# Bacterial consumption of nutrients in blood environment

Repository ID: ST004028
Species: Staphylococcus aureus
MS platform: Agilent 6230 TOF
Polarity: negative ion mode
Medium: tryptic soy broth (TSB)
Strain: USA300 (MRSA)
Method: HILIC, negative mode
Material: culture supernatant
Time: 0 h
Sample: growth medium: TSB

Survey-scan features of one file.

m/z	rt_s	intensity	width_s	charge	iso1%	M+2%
524.177	156	1.7e4	27	-	-	-
816.342	156	1.4e4	8	1	45	-
576.180	156	1.3e4	12	-	-	-
651.097	156	1.2e4	26	-	-	-
316.113	156	1.0e4	11	-	-	-
690.796	156	8.9e3	6	-	-	-
459.130	156	8.6e3	15	-	-	-
546.205	157	3.7e4	10	1	31	-
536.008	157	2.8e4	14	-	-	-
345.020	157	2.3e4	14	-	-	-
674.780	157	8.7e3	40	-	-	-
204.971	157	6.7e3	86	-	-	-
718.364	157	6.4e3	5	-	-	-
242.075	158	4.8e4	13	-	-	-
380.085	158	4.7e4	9	-	-	-
179.054	158	4.3e4	18	-	-	-
463.132	158	3.6e4	10	1	24	-
652.798	158	2.9e4	19	-	-	-
370.064	158	2.5e4	16	-	-	-
365.049	158	2.1e4	15	-	-	-
578.195	158	1.9e4	15	1	32	49
554.822	158	1.9e4	29	-	-	-
540.224	158	1.7e4	12	1	42	-
372.082	158	1.6e4	12	-	-	-
810.247	158	1.3e4	15	1	47	-
557.990	158	1.2e4	16	-	-	-
402.996	158	1.2e4	17	-	-	-
712.264	158	1.1e4	17	-	-	-
188.003	158	1.1e4	7	-	-	-
820.306	158	1.1e4	10	1	50	53
793.403	158	1.0e4	10	-	-	-
751.197	158	1.0e4	16	-	-	-
558.149	158	9.6e3	11	-	-	-
470.097	158	9.2e3	14	-	-	-
551.166	158	8.6e3	8	-	-	-
290.088	158	8.6e3	48	-	-	-
690.381	158	8.2e3	10	-	-	-
492.164	158	8.0e3	10	-	-	-
633.204	158	7.5e3	11	-	-	-
736.212	158	7.1e3	11	-	-	-
608.167	158	7.1e3	6	-	-	-
326.989	158	6.9e3	14	-	-	-
538.176	158	6.9e3	6	-	-	-
598.162	158	6.9e3	17	-	-	-
527.131	158	6.4e3	18	-	-	-
327.130	159	4.0e4	48	1	16	-
564.201	159	3.2e4	9	1	31	-
478.062	159	2.3e4	9	-	-	-
540.169	159	1.6e4	20	-	-	-
594.213	159	1.3e4	12	-	-	-
606.173	159	1.2e4	10	-	-	-
475.031	159	1.1e4	28	-	-	-
582.182	159	1.1e4	14	-	-	-
570.176	159	1.0e4	12	-	-	-
529.129	159	1.0e4	17	1	53	-
541.152	159	1.0e4	14	-	-	-
713.248	159	9.5e3	13	-	-	-
712.184	159	8.8e3	9	-	-	-
792.315	159	8.5e3	10	-	-	-
662.185	159	8.3e3	11	-	-	-
569.230	159	8.1e3	9	-	-	-
772.758	159	8.1e3	26	-	-	-
381.103	159	8.0e3	6	-	-	-
489.123	159	7.4e3	14	-	-	-
516.119	159	6.7e3	6	-	-	-
561.120	159	6.5e3	10	-	-	-
556.143	159	6.5e3	11	-	-	-
406.075	160	5.5e4	27	1	16	-
587.264	160	4.9e4	11	1	31	-
568.200	160	2.6e4	14	-	-	-
491.225	160	2.6e4	9	1	35	-
505.244	160	2.4e4	9	1	32	-
455.111	160	2.2e4	32	-	-	-
199.001	160	2.0e4	13	-	-	-
498.056	160	1.7e4	11	-	-	-
278.981	160	1.5e4	12	-	-	-
337.054	160	1.5e4	14	-	-	-
734.216	160	1.4e4	23	-	-	-
504.055	160	1.3e4	22	-	-	-
581.096	160	1.2e4	14	-	-	-
735.225	160	1.2e4	25	-	-	-
409.211	160	1.2e4	8	-	-	-
722.325	160	1.0e4	14	-	-	-
436.155	160	9.7e3	10	-	-	-
689.284	160	9.7e3	15	-	-	-
486.043	160	9.3e3	5	-	-	-
435.033	160	9.3e3	9	-	-	-
636.227	160	9.2e3	10	-	-	-
470.106	160	9.2e3	15	-	-	-
347.030	160	7.9e3	7	-	-	-
396.079	160	7.7e3	12	-	-	-
184.984	160	7.4e3	25	-	-	-
610.149	160	7.3e3	11	-	-	-
581.194	160	6.7e3	12	-	-	-
548.173	160	6.4e3	9	-	-	-
296.980	161	4.4e4	10	-	-	-
477.148	161	4.2e4	16	1	23	-
424.115	161	3.9e4	19	-	-	-
550.024	161	3.7e4	11	1	16	-
423.158	161	3.4e4	11	-	-	-
461.153	161	2.9e4	10	1	27	-
395.059	161	2.9e4	23	-	-	-
612.158	161	2.2e4	18	1	31	-
437.171	161	1.9e4	6	-	-	-
592.179	161	1.9e4	14	1	34	-
311.167	161	1.7e4	42	-	-	-
325.182	161	1.6e4	31	-	-	-
351.071	161	1.6e4	11	-	-	-
197.894	161	1.6e4	19	-	-	-
516.229	161	1.5e4	12	-	-	-
499.133	161	1.5e4	11	-	-	-
254.912	161	1.5e4	16	-	-	-
514.110	161	1.4e4	12	-	-	-
522.092	161	1.4e4	8	-	-	-
362.028	161	1.3e4	33	-	-	-
171.009	161	1.3e4	29	-	-	-
887.919	161	1.3e4	14	-	-	-
410.163	161	1.3e4	9	-	-	-
519.257	161	1.2e4	10	-	-	-
394.956	161	1.2e4	12	-	-	-
941.314	161	1.1e4	16	1	51	-
367.100	161	9.1e3	12	-	-	-
487.135	161	8.6e3	10	-	-	-
282.964	161	8.3e3	11	-	-	-
272.923	161	8.3e3	16	-	-	-
226.862	161	8.2e3	10	-	-	-
624.224	161	8.0e3	10	-	-	-
623.237	161	7.7e3	18	-	-	-
559.146	161	7.7e3	11	-	-	-
401.128	161	7.6e3	17	-	-	-
449.192	161	7.5e3	6	-	-	-
297.150	161	7.3e3	11	-	-	-
500.146	161	7.3e3	6	-	-	-
273.987	161	7.1e3	13	-	-	-
573.011	161	6.4e3	14	-	-	-
409.143	162	3.3e4	11	-	-	-
504.155	162	1.3e4	15	-	-	-
367.104	162	1.1e4	14	-	-	-
456.126	162	9.3e3	8	-	-	-
275.046	162	9.1e3	10	-	-	-
339.198	162	8.9e3	15	-	-	-
701.049	162	8.6e3	18	-	-	-
301.058	162	8.1e3	40	-	-	-
291.045	162	7.9e3	7	-	-	-
486.133	162	7.4e3	11	-	-	-
239.070	162	7.1e3	8	-	-	-
497.121	162	6.4e3	16	-	-	-
669.982	163	4.2e4	14	1	16	-
224.865	163	3.8e4	13	-	-	-
1056.965	163	2.5e4	40	-	-	-
789.941	163	1.9e4	15	-	-	-
187.001	163	1.1e4	26	-	-	-
791.228	163	8.1e3	8	-	-	-
335.962	163	7.4e3	9	-	-	-
429.108	163	6.9e3	8	-	-	-
811.924	163	6.7e3	12	-	-	-
457.105	163	6.7e3	20	-	-	-
603.085	163	6.6e3	9	-	-	-
210.913	164	5.1e4	13	-	-	-
572.005	164	4.1e4	15	-	-	-
229.046	164	4.0e4	10	-	-	-
1158.987	164	2.3e4	48	1	31	-
523.092	164	1.9e4	8	-	-	-
625.223	164	1.6e4	16	1	34	-
233.946	164	1.6e4	11	-	-	-
231.044	164	1.4e4	11	-	-	-
268.989	164	1.4e4	13	-	-	-
691.964	164	1.3e4	18	-	-	-
294.869	164	9.0e3	8	-	-	-
168.981	164	7.4e3	36	-	-	-
494.185	164	7.3e3	15	-	-	-
212.910	164	7.2e3	11	-	-	-
1129.121	164	7.2e3	11	-	-	-
1007.880	164	6.9e3	11	-	-	-
133.922	165	2.4e4	83	-	-	-
911.185	165	1.7e4	15	1	35	-
1053.874	165	9.2e3	25	-	-	-
159.964	166	2.8e4	31	-	-	-
1057.895	166	1.2e4	13	-	-	-
593.988	166	9.3e3	15	-	-	-
1037.992	166	7.4e3	9	-	-	-
225.004	166	6.9e3	16	-	-	-
1009.160	166	6.6e3	9	-	-	-
115.919	167	4.4e4	80	-	-	-
1055.891	167	2.8e4	40	-	-	-
474.030	167	1.7e4	18	-	-	-
278.045	167	1.3e4	10	-	-	-
130.927	167	1.1e4	68	-	-	-
509.147	167	8.9e3	7	-	-	-
113.934	167	8.7e3	30	-	-	-
526.135	167	8.5e3	10	-	-	-
610.141	167	7.3e3	8	-	-	-
535.118	168	5.3e4	13	1	22	-
271.990	168	3.4e4	36	-	-	-
478.040	168	2.6e4	12	-	-	-
813.212	168	1.8e4	14	1	41	-
495.092	168	1.7e4	14	-	-	-
166.965	168	1.4e4	24	-	-	-
1031.144	168	9.4e3	15	-	-	-
637.160	168	7.8e3	10	-	-	-
